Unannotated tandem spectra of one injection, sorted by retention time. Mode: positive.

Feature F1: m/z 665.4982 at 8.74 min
m/z	intensity
101.0969	0.17
117.0895	0.36
118.0923	0.20
133.0888	0.14
137.1085	0.23
150.0663	0.15
157.1220	0.18
175.1329	0.85
176.1366	0.25
186.1236	0.16
215.1425	0.24
215.1676	0.14
233.1708	0.83
234.1770	0.31
255.1546	0.14
291.2141	0.45
297.1337	0.21
306.1654	0.18
309.2240	0.17
325.2005	0.50
349.2643	0.20
351.1130	0.16
365.1341	1.00
366.1432	0.20
407.2993	0.17
408.2901	0.16
421.3463	0.13
447.2946	0.21
465.3379	0.23
503.3215	0.14
505.3292	0.26
523.4678	0.19
621.4176	0.14
622.4069	0.15
663.3562	0.15
663.4463	0.41

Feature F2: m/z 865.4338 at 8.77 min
m/z	intensity
551.3177	1.00
552.3215	0.30
553.3253	0.08
863.5251	0.19

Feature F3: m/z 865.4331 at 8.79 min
m/z	intensity
549.2997	0.03
551.3180	1.00
552.3212	0.30
553.3245	0.07
554.3248	0.04
863.5228	0.15

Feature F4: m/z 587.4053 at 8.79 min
m/z	intensity
140.1023	0.29
146.1037	0.36
147.0823	0.31
151.1143	0.51
153.0563	0.31
161.0575	0.37
181.1214	0.31
190.1104	0.33
191.0690	0.48
201.1590	0.33
210.9821	0.32
214.1829	0.40
233.1911	0.45
235.1286	0.32
245.1442	0.32
248.0396	0.37
281.0759	0.37
283.2639	0.42
289.1107	0.35
297.2228	0.39
318.1774	0.36
337.1125	0.48
338.1325	0.38
361.1474	0.36
379.2114	0.35
393.1985	0.45
429.3043	0.35
457.3206	0.29
482.2744	0.32
485.2412	0.34
525.3610	0.29
535.2449	0.34
539.2577	0.33
541.3523	0.34
543.2144	0.31
585.4430	1.00

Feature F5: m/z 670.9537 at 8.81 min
m/z	intensity
99.0791	0.12
113.0602	0.08
117.0932	0.27
157.1193	0.11
175.1326	0.42
186.1216	0.13
206.1292	0.07
214.1403	0.08
227.2374	0.08
233.1757	0.28
273.1862	0.08
283.2595	0.07
291.2090	0.07
303.2112	0.07
311.2509	0.07
313.1959	0.13
325.1922	0.10
326.1961	0.07
365.1361	0.19
366.1425	0.13
371.2374	0.08
371.2671	0.07
389.2448	0.15
429.2876	0.07
430.2777	0.07
447.2870	0.13
448.2946	0.14
468.3518	0.07
503.3102	0.07
563.3716	0.09
564.3900	0.07
621.4199	0.15
622.4299	0.07
667.3803	0.07
668.4816	0.11
670.9560	1.00

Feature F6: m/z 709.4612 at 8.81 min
m/z	intensity
81.0317	0.03
99.0811	0.03
104.1080	0.04
133.0943	0.03
135.1029	0.03
155.1050	0.06
179.1265	0.06
184.0729	0.50
185.0787	0.08
185.1186	0.03
207.1029	0.03
210.1259	0.04
211.1655	0.03
277.2159	0.04
279.0594	0.05
295.2274	0.04
316.1815	0.04
323.0845	0.05
327.1903	0.04
357.2568	0.10
365.0990	0.05
365.1353	0.79
366.1402	0.21
369.2321	0.04
401.2848	0.06
405.7547	0.03
430.2939	0.03
437.2289	0.04
445.2929	0.03
452.3193	0.04
468.3070	0.03
526.4521	0.07
587.1412	0.04
706.4232	0.04
707.4757	0.08
709.4599	1.00

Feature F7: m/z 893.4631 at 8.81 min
m/z	intensity
133.0846	0.08
155.1085	0.04
161.1190	0.04
165.0894	0.03
180.0886	0.04
184.0688	0.03
196.0473	0.04
206.8950	0.04
207.1015	0.04
222.8798	0.05
283.2583	0.07
309.1719	0.03
309.2754	0.04
337.0958	0.05
389.1551	0.03
455.2582	0.04
462.8012	0.04
486.8046	0.03
504.8649	0.05
551.3196	1.00
552.3212	0.23
553.3286	0.04
554.3164	0.04
558.0853	0.03
575.3163	0.04
577.2871	0.03
579.3022	0.04
678.5248	0.04
712.4621	0.03
877.5967	0.12
878.6186	0.06
890.5024	0.06
890.5913	0.03
891.4969	0.04
891.5464	0.06
891.5947	0.10

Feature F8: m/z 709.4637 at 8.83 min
m/z	intensity
113.0587	0.04
113.0761	0.03
119.0845	0.05
131.0856	0.04
143.0035	0.03
166.9231	0.03
177.1103	0.03
178.1215	0.04
184.0729	0.74
184.1809	0.03
185.0754	0.07
229.1420	0.03
230.2345	0.03
261.1459	0.04
321.1210	0.03
323.0920	0.04
334.1639	0.04
337.1127	0.06
357.2251	0.03
357.2620	0.04
365.1347	1.00
366.1381	0.31
367.1333	0.05
369.3091	0.04
393.2234	0.04
396.2867	0.04
401.2887	0.11
402.2947	0.07
445.3135	0.04
528.4340	0.04
529.4321	0.05
597.4227	0.03
689.4904	0.03
706.3945	0.04
706.4385	0.05
709.4586	0.86

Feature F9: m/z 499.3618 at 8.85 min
m/z	intensity
97.0679	0.03
119.0449	0.02
135.0896	0.03
137.1410	0.03
143.0839	0.03
149.0601	0.03
151.0157	0.02
193.0655	0.02
199.1503	0.02
227.1316	0.02
243.1079	0.02
261.0165	0.02
261.1001	0.04
263.1554	0.03
271.2022	0.02
273.2389	0.02
279.1837	0.02
280.2622	0.03
284.2614	0.02
315.1990	0.02
335.2313	0.02
336.2230	0.02
371.2784	0.02
399.2913	0.02
425.9459	0.02
460.3448	0.03
479.3548	0.02
482.3378	0.02
483.3433	0.03
484.0898	0.02
497.2660	0.02
497.3319	0.03
497.3982	0.02
499.3626	1.00

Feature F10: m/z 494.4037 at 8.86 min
m/z	intensity
99.0018	0.04
100.1212	0.06
109.1016	0.04
119.0499	0.03
121.0971	0.04
123.0465	0.04
137.1316	0.04
150.0617	0.03
159.1183	0.04
161.1295	0.05
164.9212	0.04
177.1250	0.04
187.0737	0.03
187.1276	0.06
190.0866	0.03
191.0694	0.04
198.1418	0.04
225.1101	0.03
262.2580	0.03
264.1714	0.03
282.2751	0.04
283.2608	1.00
284.2687	0.25
285.2683	0.03
329.2645	0.06
397.3253	0.04
399.3311	0.03
403.2661	0.04
417.2721	0.03
419.2227	0.03
441.3293	0.04
456.3395	0.04
479.0676	0.04
489.3419	0.03
491.3727	0.03
492.3193	0.04

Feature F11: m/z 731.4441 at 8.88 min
m/z	intensity
119.0867	0.03
132.1289	0.04
155.1105	0.03
179.1818	0.02
183.1404	0.03
184.0729	0.80
185.0766	0.07
201.1669	0.03
207.0937	0.03
215.1282	0.03
267.1138	0.03
293.0185	0.03
308.2859	0.03
310.2131	0.02
337.1133	0.06
338.2786	0.03
339.2823	0.10
341.2886	0.03
357.2157	0.03
381.2426	0.03
403.2139	0.03
403.2418	0.03
421.2522	0.03
430.2853	0.03
455.3349	0.05
481.2022	0.03
515.4648	0.03
554.4542	0.03
565.3553	0.03
589.4788	0.03
670.5082	0.03
711.5131	0.03
717.5110	0.03
728.4654	0.03
729.4742	0.10
731.4463	1.00

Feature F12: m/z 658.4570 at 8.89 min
m/z	intensity
87.0424	0.08
115.0741	0.10
123.1133	0.13
130.0956	0.08
133.0862	0.11
139.0755	0.10
140.0702	0.07
163.0752	0.13
164.9224	0.09
205.1295	0.08
207.0285	0.12
209.1116	0.10
223.1501	0.08
231.1524	0.09
262.2186	0.08
269.2401	0.08
279.0083	0.15
297.0233	0.11
310.2784	0.21
325.0165	0.08
327.0354	0.08
344.2264	0.07
345.0409	0.09
355.2295	0.09
358.2230	0.07
381.2039	0.08
405.2083	0.08
415.2440	0.13
456.4166	0.10
503.2913	0.12
623.3732	0.07
643.4444	0.24
644.4431	0.10
655.4111	0.10
655.4755	0.17
658.4554	1.00

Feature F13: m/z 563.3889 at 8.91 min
m/z	intensity
89.0575	0.04
97.1004	0.05
111.0414	0.05
123.0793	0.04
165.0881	0.24
166.0900	0.04
167.0724	0.07
169.0553	0.04
177.0731	0.05
177.1214	0.06
191.1363	0.04
198.1532	0.04
204.0337	0.05
207.1002	0.29
207.1337	1.00
208.1034	0.14
208.1337	0.08
209.1422	0.05
215.1357	0.05
223.1007	0.04
225.1418	0.04
233.1583	0.04
235.1342	0.06
248.1322	0.04
249.1414	0.15
251.1278	0.30
252.1286	0.08
265.1460	0.05
267.1549	0.16
309.2775	0.40
310.2814	0.08
548.3283	0.04
560.3787	0.04
561.3085	0.05
561.3712	0.05
561.4072	0.07

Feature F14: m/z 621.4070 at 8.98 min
m/z	intensity
110.1067	0.03
139.0313	0.03
141.1655	0.03
146.9773	0.04
177.0200	0.04
195.1093	0.03
211.0231	0.07
229.0361	0.05
229.1513	0.05
235.0274	0.04
239.0185	0.09
267.0171	0.05
269.2025	0.05
295.0789	0.04
313.2364	0.20
317.1655	0.05
323.0764	0.04
323.1435	0.09
337.1064	0.04
341.0888	0.04
351.1401	0.07
357.2584	0.24
365.1272	0.05
369.1447	0.04
375.1911	0.06
393.1967	0.05
394.2037	0.05
397.2168	0.04
437.2255	0.05
521.2735	0.15
522.2762	0.04
551.3188	0.11
567.2705	0.07
618.4404	0.05
619.4485	0.10
621.4084	1.00

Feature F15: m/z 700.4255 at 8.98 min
m/z	intensity
89.0605	0.05
105.0368	0.05
117.0918	0.14
163.0733	0.08
175.1300	0.07
177.1108	0.08
184.0727	1.00
185.1909	0.05
233.1724	0.10
259.0653	0.06
303.0514	0.09
305.0668	0.07
321.0661	0.09
331.2045	0.06
337.2693	0.17
338.2811	0.06
339.2925	0.08
349.0525	0.63
350.0558	0.14
351.0707	0.09
367.0642	0.25
368.0691	0.06
369.0814	0.09
385.2353	0.06
389.2524	0.11
390.2722	0.06
415.2364	0.05
421.2941	0.06
423.1275	0.13
425.1443	0.05
447.2990	0.10
479.1899	0.11
505.3275	0.06
563.3832	0.08
621.4041	0.05
680.4512	0.08

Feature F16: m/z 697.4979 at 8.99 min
m/z	intensity
115.0751	0.22
117.0923	0.27
157.1197	0.26
175.1305	1.00
176.1352	0.14
186.1252	0.23
215.1418	0.32
215.1658	0.12
216.1466	0.17
233.1772	0.79
234.1707	0.15
244.1642	0.18
273.1857	0.20
291.2152	0.33
309.2733	0.20
320.7340	0.12
337.1107	0.14
337.2665	0.15
349.0543	0.21
367.0634	0.49
389.2471	0.25
405.1170	0.13
407.3009	0.21
423.1232	0.73
447.2905	0.16
479.1960	0.29
505.3319	0.23
553.2637	0.36
563.3716	0.16
564.3829	0.14
609.3295	0.29
620.3911	0.12
621.4182	0.14
679.4558	0.13
695.3901	0.17
695.4964	0.13

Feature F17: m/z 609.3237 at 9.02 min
m/z	intensity
105.0722	0.04
133.0939	0.06
145.1015	0.05
159.1185	0.04
179.1782	0.04
191.1760	0.06
195.0706	0.08
217.1600	0.04
227.1757	0.05
241.1935	0.07
255.2054	0.10
273.2557	0.06
306.2371	0.04
309.2774	0.48
310.2781	0.19
311.2944	0.08
327.2264	1.00
328.2307	0.22
379.2091	0.06
395.3639	0.19
405.1787	0.05
411.3526	0.04
413.3739	0.06
423.1187	0.05
479.1896	0.07
479.2625	0.22
480.2580	0.06
495.4884	0.04
497.2015	0.11
507.2571	0.11
525.2700	0.04
553.2590	0.26
554.2739	0.18
607.3822	0.08
607.4242	0.04
609.3249	0.93

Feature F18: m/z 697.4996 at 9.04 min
m/z	intensity
115.0739	0.18
117.0912	0.79
133.0883	0.10
157.1241	0.21
175.1323	0.91
186.1226	0.31
206.1408	0.11
215.1426	0.16
233.1740	1.00
234.1763	0.16
244.1631	0.10
264.1790	0.10
273.1776	0.12
273.2012	0.12
291.2154	0.46
292.2198	0.13
309.2726	0.16
313.1951	0.11
328.7543	0.12
331.2147	0.14
337.2710	0.18
349.2535	0.18
367.0729	0.15
371.2402	0.16
389.2526	0.20
423.1285	0.17
425.3157	0.11
447.2926	0.17
498.3629	0.11
505.3375	0.18
561.3684	0.12
563.3794	0.18
609.3215	0.15
621.4094	0.19
679.4835	0.17
697.4999	0.15

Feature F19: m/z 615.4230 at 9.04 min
m/z	intensity
99.1152	0.06
133.0596	0.05
134.1153	0.05
141.1605	0.05
143.0059	0.05
151.1112	0.13
164.9239	0.07
165.1612	0.05
170.1431	0.05
183.0318	0.08
195.0448	0.05
197.1203	0.06
200.1008	0.05
216.0559	0.04
227.1727	0.05
245.0055	0.06
257.0757	0.06
267.0806	0.05
278.1879	0.04
283.1842	0.07
283.2709	0.06
290.1714	0.05
309.2228	0.05
311.0724	0.05
317.1683	0.11
318.1743	0.05
399.2869	0.05
422.2596	0.04
423.2018	0.06
425.2208	0.06
455.3613	0.05
457.3362	0.07
543.2123	0.05
612.4683	0.05
613.4256	0.35
615.4207	1.00

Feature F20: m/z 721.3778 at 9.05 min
m/z	intensity
90.0562	0.03
123.0840	0.03
131.0794	0.03
133.0872	0.04
139.0364	0.04
149.0593	0.04
154.0815	0.04
163.1430	0.04
184.0731	0.52
185.0792	0.04
185.1859	0.04
208.1232	0.04
217.0370	0.04
221.1431	0.03
225.1491	0.04
255.1907	0.04
266.1009	0.04
269.0947	0.03
277.2183	0.05
282.2785	0.03
327.1259	0.03
337.1024	0.09
361.2673	0.10
368.3546	0.03
533.3091	0.05
540.4720	0.06
549.4782	0.04
593.3305	0.05
621.3248	0.05
665.3239	0.06
666.3267	0.07
701.4886	0.04
717.4575	0.04
718.4914	0.04
719.4502	0.10
721.3762	1.00

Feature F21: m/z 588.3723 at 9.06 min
m/z	intensity
165.0181	0.06
181.0164	0.02
190.9966	0.20
209.0069	0.56
210.0129	0.04
227.0202	0.03
237.0016	1.00
238.0052	0.07
255.0122	0.66
256.0173	0.05
311.0741	0.05

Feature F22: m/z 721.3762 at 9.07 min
m/z	intensity
117.0907	0.04
152.0717	0.04
175.1297	0.05
184.0721	0.40
184.1099	0.04
185.0763	0.07
207.1355	0.07
215.0158	0.04
221.1546	0.04
233.0523	0.04
276.2133	0.04
329.2553	0.04
331.2857	0.04
333.0459	0.04
337.1047	0.13
361.2768	0.05
365.1302	0.04
366.1302	0.04
379.1689	0.05
423.2013	0.06
427.2756	0.04
438.2537	0.04
440.3439	0.04
455.3458	0.04
489.2770	0.07
510.4636	0.04
542.4662	0.04
578.5159	0.05
619.2952	0.04
621.3201	0.09
665.3171	0.07
666.4843	0.04
677.3879	0.04
718.5182	0.06
719.4722	0.06
721.3744	1.00

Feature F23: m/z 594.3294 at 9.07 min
m/z	intensity
127.0720	0.05
133.0882	0.10
185.1376	0.07
190.1223	0.06
199.1262	0.06
200.1386	0.12
227.1663	0.06
233.0790	0.05
261.1740	0.06
262.1838	0.07
265.1608	0.06
277.0505	0.07
297.2717	0.05
310.3043	0.07
361.1360	0.05
365.3360	0.07
374.2295	0.08
391.2088	0.09
392.2165	0.05
395.3056	0.06
395.3652	0.08
403.3083	0.06
419.1988	0.06
425.2194	0.06
464.1921	0.07
481.2039	0.27
493.2871	0.10
524.3627	0.06
537.2659	1.00
538.2731	0.23
563.3998	0.07
574.4735	0.05
591.4113	0.11
592.3480	0.12
592.4010	0.10
594.3345	0.65

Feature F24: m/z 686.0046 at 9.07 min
m/z	intensity
89.0634	0.29
108.0792	0.26
133.0862	0.40
166.1239	0.28
175.1335	0.57
195.1785	0.28
201.1730	0.25
231.2121	0.27
233.1748	1.00
281.2113	0.26
289.1866	0.28
295.0556	0.29
297.1526	0.26
297.2798	0.76
324.2650	0.26
327.2141	0.28
337.1021	0.68
340.3056	0.28
349.2553	0.27
351.0721	0.53
352.0576	0.31
401.2903	0.27
411.1349	0.37
425.1463	0.24
428.1259	0.29
483.3624	0.26
501.3157	0.31
509.4034	0.45
545.3351	0.29
563.3679	0.25
605.9487	0.27
621.4249	0.38
667.5350	0.27
683.4329	0.35
683.4817	0.54
684.4975	0.28

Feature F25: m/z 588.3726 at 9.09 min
m/z	intensity
113.0612	0.07
127.0402	0.06
133.0893	0.08
137.0213	0.05
142.9397	0.05
147.1069	0.05
149.0601	0.10
151.1088	0.06
153.0008	0.07
157.0120	0.06
165.0151	0.13
177.1122	0.12
190.9960	0.19
191.1792	0.07
199.0283	0.06
205.0912	0.06
209.0077	0.29
209.1492	0.06
225.0056	0.10
237.0038	1.00
255.0120	0.70
261.0968	0.07
271.0069	0.08
291.1977	0.09
305.2455	0.06
307.0933	0.06
331.3267	0.06
340.1414	0.06
365.1436	0.06
421.3392	0.05
426.3783	0.06
451.2393	0.08
567.4575	0.06
585.4367	0.12
586.3629	0.06
586.4282	0.07

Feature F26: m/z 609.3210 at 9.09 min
m/z	intensity
109.1070	0.08
120.0569	0.09
123.1193	0.10
133.0365	0.08
133.0841	0.08
149.1260	0.12
157.0133	0.08
189.1571	0.10
191.1781	0.11
195.1078	0.16
207.0993	0.10
209.1881	0.08
217.1632	0.12
274.2225	0.10
301.2838	0.09
309.2750	0.18
310.2758	0.14
319.1609	0.08
325.1950	0.18
327.2271	1.00
329.2310	0.11
365.1184	0.09
396.3788	0.09
411.3839	0.08
427.3434	0.08
442.1188	0.13
479.2564	0.11
491.3203	0.08
497.1942	0.13
507.2572	0.16
547.4516	0.10
553.2641	0.19
553.3802	0.08
607.3514	0.13
607.4124	0.18
609.3239	0.71

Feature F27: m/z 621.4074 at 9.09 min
m/z	intensity
95.0876	0.07
149.0580	0.09
184.0683	0.08
195.0244	0.06
211.0226	0.12
213.0091	0.05
214.1158	0.05
235.0387	0.06
239.0147	0.31
239.0903	0.06
251.1237	0.05
257.0312	0.08
258.0326	0.08
267.0869	0.28
267.1428	0.05
285.0196	0.12
291.1589	0.05
313.1009	0.05
313.2311	0.13
337.1060	0.55
338.1044	0.06
339.1870	0.06
341.0867	0.07
342.0800	0.08
357.2614	0.14
365.1411	0.05
375.2030	0.06
393.2077	0.10
402.2876	0.09
419.2187	0.08
521.2856	0.05
549.2631	0.05
618.4764	0.05
619.3962	0.06
619.4338	0.10
621.4098	1.00

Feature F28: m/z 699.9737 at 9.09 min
m/z	intensity
115.0761	0.18
117.0912	0.54
157.1229	0.27
175.1326	0.47
184.0723	1.00
186.1224	0.24
215.1425	0.18
233.1734	0.56
234.1757	0.19
244.1698	0.32
313.1984	0.16
331.2126	0.22
337.1022	0.31
337.2703	0.35
349.0674	0.17
351.0699	0.36
367.0678	0.67
369.0829	0.30
370.0881	0.16
389.2491	0.27
423.1244	0.25
425.1441	0.53
429.2785	0.15
447.2859	0.26
479.1952	0.21
481.2070	0.34
505.3383	0.25
537.2742	0.14
553.2800	0.14
555.2651	0.19
563.3755	0.23
621.4167	0.23
679.4622	0.15
697.4961	0.16
698.4733	0.16
699.9736	0.70

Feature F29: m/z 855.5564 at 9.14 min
m/z	intensity
117.0786	0.08
133.0902	0.10
164.1115	0.09
167.1058	0.15
181.0838	0.07
183.2117	0.08
217.2012	0.08
235.1182	0.08
239.2329	0.08
262.1570	0.08
273.2477	0.07
283.2614	0.22
289.2172	0.07
293.2182	0.07
315.2463	0.06
316.2245	0.06
327.2130	0.12
335.2165	0.08
337.1008	0.10
366.1461	0.09
401.2943	0.08
409.1343	0.08
410.1598	0.08
416.3027	0.07
449.3278	0.12
475.3433	0.11
483.0714	0.07
511.3117	0.14
565.3669	0.07
575.4911	0.07
649.4409	0.08
793.5824	0.07
852.4490	0.12
853.4477	0.26
853.6281	0.07
855.5587	1.00

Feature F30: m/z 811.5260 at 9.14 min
m/z	intensity
95.0451	0.06
109.1090	0.06
125.0009	0.05
146.9828	0.15
179.1283	0.05
184.0739	1.00
239.1569	0.05
251.2023	0.05
275.2007	0.07
277.2108	0.05
283.1865	0.05
283.2614	0.13
309.2810	0.09
311.1059	0.06
337.1053	0.27
338.1020	0.05
365.1312	0.15
389.0397	0.05
397.1390	0.05
419.0311	0.05
424.2475	0.05
449.3225	0.05
459.3260	0.05
467.3806	0.05
495.3694	0.14
605.5397	0.06
625.5198	0.06
691.3691	0.06
749.5020	0.05
750.5328	0.05
754.5533	0.05
808.5436	0.07
808.5809	0.10
809.4299	0.07
809.5790	0.10
811.5275	0.62

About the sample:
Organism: Homo sapiens
Instrument: maXis
Study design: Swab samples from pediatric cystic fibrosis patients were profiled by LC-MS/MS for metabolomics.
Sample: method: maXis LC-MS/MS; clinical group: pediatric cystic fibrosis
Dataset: Pediatric CF samples
Accession: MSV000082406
